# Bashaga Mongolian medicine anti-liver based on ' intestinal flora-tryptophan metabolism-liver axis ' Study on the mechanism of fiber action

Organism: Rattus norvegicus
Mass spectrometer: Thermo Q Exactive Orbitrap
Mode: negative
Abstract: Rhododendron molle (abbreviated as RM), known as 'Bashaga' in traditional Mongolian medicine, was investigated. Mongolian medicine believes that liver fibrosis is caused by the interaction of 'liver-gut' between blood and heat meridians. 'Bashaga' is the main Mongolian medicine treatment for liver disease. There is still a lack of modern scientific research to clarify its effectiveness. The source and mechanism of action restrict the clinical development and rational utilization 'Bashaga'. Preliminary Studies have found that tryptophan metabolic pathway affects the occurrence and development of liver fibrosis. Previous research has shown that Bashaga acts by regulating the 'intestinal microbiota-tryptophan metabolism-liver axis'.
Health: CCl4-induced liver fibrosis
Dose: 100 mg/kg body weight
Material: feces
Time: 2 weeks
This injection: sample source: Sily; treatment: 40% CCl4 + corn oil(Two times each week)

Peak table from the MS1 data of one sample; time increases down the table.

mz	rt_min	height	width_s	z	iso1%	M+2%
149.9119	5.06	1.8e5	50	-	-	-
225.9259	5.06	1.8e5	48	-	-	-
241.1440	5.06	1.6e5	20	-	-	-
433.2956	5.06	1.5e5	11	-	-	-
523.2730	5.06	1.5e5	11	-	-	-
257.1755	5.06	1.4e5	11	-	-	-
331.1557	5.06	1.2e5	11	-	-	-
213.8824	5.06	9.6e4	50	-	-	-
381.2647	5.06	8.2e4	13	-	-	-
247.8920	5.06	7.7e4	28	-	-	-
383.2074	5.06	7.6e4	9	-	-	-
352.2208	5.06	7.6e4	11	-	-	-
825.2384	5.06	7.2e4	15	-	-	-
550.3010	5.06	5.9e4	18	-	-	-
628.2012	5.06	5.8e4	13	-	-	-
221.8418	5.06	4.5e4	22	-	-	-
323.1530	5.10	2.9e5	13	-	-	-
239.9031	5.10	1.9e5	39	-	-	-
285.2069	5.10	1.2e5	9	-	-	-
401.2329	5.10	1.2e5	9	-	-	-
558.3087	5.10	8.8e4	13	-	-	-
263.1285	5.10	6.6e4	15	-	-	-
259.1812	5.10	3.1e4	11	-	-	-
420.2289	5.14	2.9e5	9	-	-	-
471.2752	5.14	2.7e5	11	-	-	-
262.1445	5.14	1.6e5	11	-	-	-
223.1697	5.14	1.4e5	7	-	-	-
307.1185	5.14	1.3e5	15	-	-	-
219.8448	5.14	8.7e4	22	-	-	-
511.3635	5.14	6.6e4	39	-	-	-
307.1914	5.14	5.8e4	13	-	-	-
661.4882	5.14	4.3e4	18	-	-	-
186.8967	5.17	4.7e5	44	-	-	-
396.2154	5.17	3.4e5	9	1	32	-
569.3120	5.17	3.3e5	43	1	33	-
431.2432	5.17	2.6e5	11	-	-	-
213.9159	5.17	2.5e5	35	-	-	-
225.0552	5.17	2.2e5	9	-	-	-
103.9188	5.17	2.0e5	41	-	-	-
537.3792	5.17	1.9e5	7	-	-	-
448.3151	5.17	1.3e5	41	-	-	-
498.2494	5.17	1.1e5	15	-	-	-
193.9098	5.17	1.0e5	41	-	-	-
166.8906	5.17	1.0e5	59	-	-	-
215.8797	5.17	1.0e5	46	-	-	-
158.9774	5.17	6.8e4	13	-	-	-
643.2391	5.17	6.0e4	9	-	-	-
494.3566	5.17	5.4e4	22	-	-	-
209.1539	5.17	4.1e4	13	-	-	-
449.1848	5.21	2.7e5	11	-	-	-
335.2225	5.21	2.6e5	13	-	-	-
471.2421	5.21	2.4e5	13	1	25	-
327.1810	5.21	2.2e5	11	-	-	-
313.2382	5.21	2.2e5	20	-	-	-
385.2052	5.21	1.8e5	13	-	-	-
588.3147	5.21	1.6e5	9	-	-	-
683.2473	5.21	1.6e5	13	-	-	-
656.2288	5.21	1.5e5	11	-	-	-
227.1284	5.21	1.1e5	9	-	-	-
557.3690	5.21	1.0e5	22	-	-	-
335.1863	5.21	9.3e4	13	-	-	-
649.2662	5.21	6.3e4	15	-	-	-
529.3201	5.21	6.0e4	39	-	-	-
104.9266	5.21	4.7e4	28	-	-	-
657.4570	5.21	4.4e4	13	-	-	-
190.0137	5.21	2.6e4	18	-	-	-
539.3040	5.25	3.5e5	33	1	32	-
491.3378	5.25	2.9e5	58	1	39	-
571.3261	5.25	2.2e5	11	-	-	-
479.3378	5.25	2.2e5	72	-	-	-
395.1528	5.25	1.9e5	13	-	-	-
431.1839	5.25	1.8e5	9	-	-	-
221.1177	5.25	1.5e5	9	-	-	-
376.2158	5.25	1.5e5	11	-	-	-
542.3166	5.25	1.3e5	9	-	-	-
524.3046	5.25	1.2e5	9	-	-	-
303.1088	5.25	8.3e4	31	-	-	-
629.2078	5.25	5.9e4	9	-	-	-
636.2454	5.25	5.5e4	9	-	-	-
457.2829	5.28	3.1e5	9	-	-	-
541.3151	5.28	2.2e5	13	-	-	-
321.2069	5.28	1.8e5	9	-	-	-
188.8937	5.28	1.7e5	44	-	-	-
554.3223	5.28	1.4e5	13	-	-	-
619.2569	5.28	1.3e5	11	-	-	-
357.2646	5.28	8.7e4	39	-	-	-
315.1265	5.28	8.0e4	37	-	-	-
265.1442	5.28	6.6e4	15	-	-	-
533.1840	5.28	6.4e4	9	-	-	-
469.2611	5.28	5.3e4	31	-	-	-
524.3673	5.28	4.4e4	18	-	-	-
417.1950	5.28	3.7e4	20	-	-	-
591.3180	5.32	4.2e5	9	1	45	-
483.2056	5.32	1.6e5	9	-	-	-
596.3228	5.32	1.3e5	13	-	-	-
161.8746	5.32	1.1e5	110	-	-	-
495.2955	5.32	1.1e5	13	-	-	-
177.0910	5.32	7.8e4	7	-	-	-
563.2674	5.32	7.1e4	24	-	-	-
229.1803	5.32	6.7e4	35	-	-	-
487.2368	5.32	5.5e4	18	-	-	-
123.8933	5.32	5.1e4	33	-	-	-
640.2338	5.36	4.9e5	9	1	31	31
357.1739	5.36	4.0e5	13	1	16	-
255.1598	5.36	3.1e5	20	1	13	-
633.2721	5.36	2.8e5	9	-	-	-
656.3289	5.36	2.7e5	9	-	-	-
583.2888	5.36	2.2e5	9	-	-	-
615.3158	5.36	1.6e5	9	-	-	-
651.4106	5.36	1.5e5	11	-	-	-
648.1839	5.36	1.5e5	9	-	-	-
600.2786	5.36	1.4e5	9	-	-	-
681.2315	5.36	1.4e5	11	-	-	-
578.2963	5.36	1.3e5	7	-	-	-
647.2509	5.36	1.3e5	9	-	-	-
615.2094	5.36	1.0e5	9	-	-	-
303.1632	5.36	8.6e4	9	-	-	-
654.2126	5.36	8.4e4	15	-	-	-
337.2385	5.36	7.8e4	13	-	-	-
417.2298	5.36	5.8e4	13	-	-	-
356.0466	5.36	2.8e4	11	-	-	-
207.1019	5.39	5.0e5	9	-	-	-
243.1597	5.39	4.5e5	9	-	-	-
535.2367	5.39	3.4e5	9	-	-	-
251.0922	5.39	2.7e5	9	-	-	-
498.2893	5.39	2.7e5	11	-	-	-
533.3480	5.39	1.9e5	13	-	-	-
179.1069	5.39	1.7e5	9	-	-	-
285.1259	5.39	1.5e5	11	-	-	-
521.2582	5.39	1.5e5	11	-	-	-
613.2141	5.39	1.5e5	9	-	-	-
650.2619	5.39	1.1e5	17	-	-	-
401.2330	5.39	8.1e4	20	-	-	-
317.0663	5.43	1.2e5	9	-	-	-
383.2226	5.43	7.7e4	13	-	-	-
285.2069	5.43	5.6e4	15	-	-	-
457.2959	5.46	3.1e5	15	1	34	-
385.2053	5.46	1.1e5	11	-	-	-
208.9356	5.46	9.7e4	50	-	-	-
402.3123	5.46	8.6e4	9	-	-	-
483.2959	5.46	7.1e4	22	-	-	-
174.9551	5.50	4.5e5	195	-	-	-
399.1840	5.50	4.1e5	13	1	23	-
349.2018	5.50	2.5e5	11	-	-	-
468.2597	5.50	1.4e5	11	-	-	-
373.1684	5.50	1.3e5	22	-	-	-
527.3044	5.50	1.1e5	9	-	-	-
533.3111	5.50	1.0e5	19	-	-	-
586.3224	5.50	6.7e4	11	-	-	-
391.1795	5.54	5.1e5	19	-	-	-
485.2904	5.54	5.1e5	19	1	35	-
503.2316	5.54	4.1e5	7	-	-	-
544.1768	5.54	3.0e5	21	-	-	-
401.2000	5.54	2.4e5	11	-	-	-
438.2398	5.54	2.3e5	9	-	-	-
552.1265	5.54	2.2e5	21	1	37	109
605.2028	5.54	2.1e5	28	-	-	-
191.9453	5.54	1.9e5	80	-	-	-
477.3583	5.54	1.9e5	11	-	-	-
259.1912	5.54	1.9e5	15	-	-	-
525.2886	5.54	1.9e5	19	-	-	-
423.2054	5.54	1.8e5	15	-	-	-
552.3055	5.54	1.8e5	21	-	-	-
483.3319	5.54	1.7e5	15	-	-	-
197.8890	5.54	1.6e5	13	-	-	-
587.3251	5.54	1.4e5	21	-	-	-
519.1546	5.54	1.3e5	19	-	-	-
129.9745	5.54	1.3e5	26	-	-	-
433.2955	5.54	1.1e5	9	-	-	-
146.9600	5.54	1.1e5	182	-	-	-
528.3179	5.54	1.1e5	13	1	47	-
433.2231	5.54	1.1e5	11	-	-	-
409.2044	5.54	1.0e5	7	-	-	-
556.2072	5.54	1.0e5	17	-	-	-
512.3241	5.54	1.0e5	21	-	-	-
539.2681	5.54	9.7e4	9	-	-	-
453.2314	5.54	9.5e4	11	-	-	-
443.2798	5.54	9.1e4	69	-	-	-
622.1920	5.54	8.7e4	11	-	-	-
361.2051	5.54	8.6e4	9	-	-	-
492.2575	5.54	8.5e4	11	-	-	-
126.8797	5.54	8.5e4	9	-	-	-
526.3014	5.54	8.0e4	17	-	-	-
480.3410	5.54	7.8e4	59	-	-	-
568.3490	5.54	7.5e4	28	-	-	-
493.2634	5.54	7.4e4	15	-	-	-
586.3589	5.54	7.0e4	11	-	-	-
548.2838	5.54	6.7e4	13	-	-	-
180.8986	5.54	6.5e4	11	-	-	-
552.2030	5.54	6.4e4	15	-	-	-
328.0519	5.54	6.2e4	13	-	-	-
142.8673	5.54	5.0e4	11	-	-	-
159.8857	5.54	2.8e4	13	-	-	-
659.3175	5.57	4.2e5	13	-	-	-
586.2989	5.57	2.1e5	17	-	-	-
311.1864	5.57	8.6e4	11	-	-	-
564.3180	5.57	6.8e4	13	-	-	-
333.2070	5.57	4.7e4	13	-	-	-
419.2434	5.61	2.9e5	13	-	-	-
526.3202	5.61	2.2e5	13	-	-	-
469.2956	5.61	1.6e5	13	-	-	-
381.2287	5.61	8.7e4	19	-	-	-
572.1988	5.61	7.0e4	19	-	-	-
573.3464	5.61	6.9e4	24	-	-	-
188.8605	5.61	6.7e4	63	-	-	-
128.8767	5.61	5.3e4	17	-	-	-
493.3529	5.64	5.1e5	11	1	18	-
445.2955	5.64	4.7e5	19	1	41	-
580.1972	5.64	4.0e5	24	1	46	-
523.2725	5.64	4.0e5	11	-	-	-
879.6342	5.64	3.8e5	8	-	-	-
509.3114	5.64	3.3e5	11	-	-	-
865.6180	5.64	2.7e5	8	-	-	-
517.3163	5.64	2.7e5	19	-	-	-
553.2836	5.64	2.6e5	11	-	-	-
459.3110	5.64	2.6e5	17	-	-	-
511.3269	5.64	2.5e5	17	-	-	-
507.2951	5.64	2.4e5	19	-	-	-
841.6172	5.64	2.2e5	8	-	-	-
553.3739	5.64	2.2e5	11	-	-	-
162.0185	5.64	2.1e5	141	-	-	-
555.3532	5.64	2.0e5	21	-	-	-
537.3790	5.64	1.9e5	11	-	-	-
423.2751	5.64	1.9e5	17	-	-	-
483.2736	5.64	1.8e5	13	-	-	-
797.5550	5.64	1.6e5	8	-	-	-
541.3740	5.64	1.0e5	13	-	-	-
874.5493	5.64	9.9e4	15	-	-	-
541.2105	5.64	9.6e4	19	-	-	-
556.3496	5.64	8.9e4	19	-	-	-
657.4570	5.64	8.8e4	15	-	-	-
537.2498	5.64	8.5e4	13	-	-	-
335.1867	5.64	7.0e4	13	-	-	-
467.3008	5.64	6.9e4	30	-	-	-
126.9037	5.68	4.9e5	21	-	-	-
535.2193	5.68	4.0e5	11	-	-	-
521.2419	5.68	3.9e5	13	-	-	-
867.5289	5.68	3.7e5	8	1	57	-
719.4119	5.68	3.6e5	11	1	25	-
481.2933	5.68	3.5e5	13	1	14	-
427.2605	5.68	3.3e5	11	1	31	48
112.9842	5.68	3.2e5	21	-	-	-
245.0427	5.68	3.1e5	11	-	-	-
951.4875	5.68	3.0e5	11	1	67	-
555.2984	5.68	3.0e5	8	-	-	-
421.1898	5.68	2.9e5	13	-	-	-
475.2467	5.68	2.9e5	11	-	-	-
231.9310	5.68	2.9e5	8	-	-	-
578.2184	5.68	2.7e5	19	1	29	-
948.4639	5.68	2.4e5	8	1	81	-
527.2655	5.68	2.4e5	26	-	-	-
698.3872	5.68	2.3e5	11	1	40	-
521.3115	5.68	2.3e5	13	-	-	-
924.5024	5.68	2.2e5	8	-	-	-
529.2828	5.68	2.2e5	15	-	-	-
511.2725	5.68	2.0e5	15	-	-	-
409.1715	5.68	2.0e5	8	-	-	-
397.1685	5.68	1.9e5	30	-	-	-
103.3337	5.68	1.8e5	8	-	-	-
103.3319	5.68	1.4e5	8	-	-	-
509.2894	5.68	1.1e5	11	-	-	-
439.1804	5.68	8.2e4	19	-	-	-
799.5709	5.72	4.9e5	9	1	44	-
325.1837	5.72	3.7e5	19	-	-	-
527.2597	5.72	3.5e5	15	-	-	-
313.2380	5.72	3.4e5	15	-	-	-
873.4724	5.72	3.1e5	11	-	-	-
423.1844	5.72	3.0e5	13	-	-	-
134.8637	5.72	2.9e5	52	-	-	-
571.1953	5.72	2.7e5	24	-	-	-
517.1578	5.72	2.4e5	19	-	-	-
535.2731	5.72	2.3e5	13	-	-	-
449.2431	5.72	2.3e5	9	-	-	-
655.4415	5.72	2.1e5	11	-	-	-
881.5058	5.72	2.0e5	13	-	-	-
572.3433	5.72	1.9e5	26	-	-	-
585.4003	5.72	1.8e5	24	-	-	-
585.3093	5.72	1.8e5	13	-	-	-
900.4922	5.72	1.7e5	17	-	-	-
545.1799	5.72	1.7e5	19	-	-	-
513.2877	5.72	1.7e5	21	-	-	-
541.2822	5.72	1.4e5	13	-	-	-
571.3295	5.72	1.4e5	19	-	-	-
968.4778	5.72	1.4e5	19	-	-	-
311.1498	5.72	1.2e5	13	-	-	-
864.6061	5.72	8.4e4	13	-	-	-
265.1442	5.72	8.0e4	9	-	-	-
505.2647	5.72	7.3e4	19	-	-	-
555.1269	5.72	6.2e4	24	-	-	-
413.2535	5.72	3.7e4	19	-	-	-
393.1946	5.75	4.7e5	17	1	19	-
491.3008	5.75	3.7e5	11	-	-	-
449.2916	5.75	2.7e5	11	-	-	-
544.2502	5.75	1.6e5	13	-	-	-
403.2847	5.75	1.5e5	15	-	-	-
470.2755	5.75	1.5e5	19	-	-	-
475.3433	5.75	1.1e5	47	-	-	-
409.2593	5.75	8.4e4	26	-	-	-
383.2426	5.75	7.8e4	19	-	-	-
164.8350	5.79	3.7e5	56	-	-	-
269.1755	5.79	2.5e5	9	-	-	-
534.3068	5.79	1.7e5	9	-	-	-
556.2881	5.79	1.5e5	6	-	-	-
478.3256	5.79	1.3e5	19	-	-	-
171.0189	5.79	1.2e5	89	-	-	-
444.1669	5.79	1.0e5	6	-	-	-
656.3291	5.79	9.3e4	9	-	-	-
158.8456	5.79	8.4e4	32	-	-	-
695.2736	5.82	4.1e5	9	-	-	-
191.8542	5.82	3.5e5	52	-	-	-
712.2630	5.82	3.5e5	9	-	-	-
145.8610	5.82	2.7e5	60	-	-	-
586.2997	5.82	1.8e5	6	-	-	-
702.3087	5.82	1.6e5	9	-	-	-
355.2487	5.82	1.3e5	9	-	-	-
451.3061	5.82	1.3e5	15	-	-	-
633.3014	5.82	1.2e5	9	-	-	-
199.8859	5.82	9.9e4	9	-	-	-
507.3683	5.82	9.9e4	41	-	-	-
214.8737	5.82	4.2e4	13	-	-	-
781.5614	5.86	5.0e5	11	1	50	-
649.2680	5.86	3.1e5	9	1	36	-
403.2486	5.86	2.9e5	11	-	-	-
622.2657	5.86	2.3e5	11	-	-	-
459.1788	5.86	2.0e5	6	-	-	-
534.1921	5.86	1.8e5	9	-	-	-
731.4940	5.86	1.6e5	9	1	56	-
558.3644	5.86	9.7e4	15	-	-	-
987.6405	5.86	8.9e4	9	-	-	-
539.2676	5.86	4.5e4	45	-	-	-
407.2437	5.86	4.2e4	17	-	-	-
497.2936	5.89	4.9e5	24	1	30	-
287.2225	5.89	4.4e5	11	1	23	-
491.2097	5.89	3.6e5	13	-	-	-
549.2523	5.89	2.8e5	9	-	-	-
495.3690	5.89	1.6e5	13	1	32	-
349.2376	5.89	1.1e5	7	-	-	-
459.1147	5.89	9.4e4	13	-	-	-
176.0342	5.89	7.4e4	11	-	-	-
349.2147	5.93	3.4e5	9	-	-	-
482.2859	5.93	2.9e5	11	-	-	-
494.3963	5.93	1.8e5	9	-	-	-
511.3861	5.93	1.6e5	9	-	-	-
309.2067	5.93	1.1e5	15	-	-	-
216.0125	5.93	9.3e4	160	-	-	-
419.2917	5.93	8.4e4	9	-	-	-
226.8006	5.93	5.6e4	43	-	-	-
480.3408	5.93	5.3e4	24	-	-	-
417.2639	5.93	5.1e4	11	-	-	-
510.3257	5.97	3.9e5	9	-	-	-
365.2330	5.97	3.2e5	13	-	-	-
584.2837	5.97	2.9e5	9	-	-	-
307.1912	5.97	2.7e5	7	-	-	-
679.2157	5.97	1.8e5	9	-	-	-
523.3086	5.97	1.7e5	13	-	-	-
652.1974	5.97	1.7e5	7	1	43	-
562.3017	5.97	1.6e5	11	-	-	-
487.1733	5.97	1.3e5	9	-	-	-
524.3303	5.97	4.1e4	13	-	-	-
653.4256	5.97	2.7e4	24	-	-	-
489.3587	6.00	4.6e5	11	1	29	-
779.5456	6.00	3.6e5	15	1	54	-
452.2647	6.00	3.3e5	7	-	-	-
474.2469	6.00	2.4e5	9	-	-	-
361.1631	6.00	1.8e5	7	-	-	-
645.2358	6.00	1.3e5	9	-	-	-
550.1109	6.00	1.3e5	13	-	-	-
220.1460	6.00	1.3e5	7	-	-	-
356.1711	6.00	1.1e5	7	-	-	-
208.9356	6.00	1.1e5	22	-	-	-
542.1608	6.00	9.0e4	11	-	-	-
552.1080	6.00	8.9e4	11	-	-	-
519.2269	6.00	8.2e4	15	-	-	-
335.2227	6.00	8.1e4	24	-	-	-
447.2277	6.00	7.6e4	7	-	-	-
406.2676	6.00	6.7e4	20	-	-	-
446.2988	6.00	6.0e4	13	-	-	-
225.1490	6.00	5.8e4	84	-	-	-
576.2024	6.00	5.7e4	9	-	-	-
207.9304	6.00	5.5e4	43	-	-	-
439.2701	6.00	3.0e4	22	-	-	-
463.3428	6.04	3.8e5	33	1	36	-
519.2780	6.04	2.0e5	11	1	29	-
513.3427	6.04	1.9e5	20	-	-	-
279.1599	6.04	1.9e5	9	-	-	-
569.1794	6.04	1.4e5	15	-	-	-
426.2510	6.04	6.7e4	11	-	-	-
525.2483	6.04	6.4e4	19	-	-	-
578.1812	6.04	6.3e4	9	-	-	-
455.2802	6.04	5.9e4	11	-	-	-
349.2019	6.04	5.2e4	20	-	-	-
531.3313	6.04	5.1e4	15	-	-	-
306.8154	6.04	5.0e4	26	-	-	-
251.2012	6.04	4.7e4	11	-	-	-
545.3121	6.04	4.6e4	17	-	-	-
474.2939	6.04	4.0e4	15	-	-	-
519.2959	6.04	3.7e4	15	-	-	-
127.0136	6.04	3.7e4	22	-	-	-
311.2226	6.08	4.2e5	11	1	21	-
552.1884	6.08	1.3e5	15	-	-	-
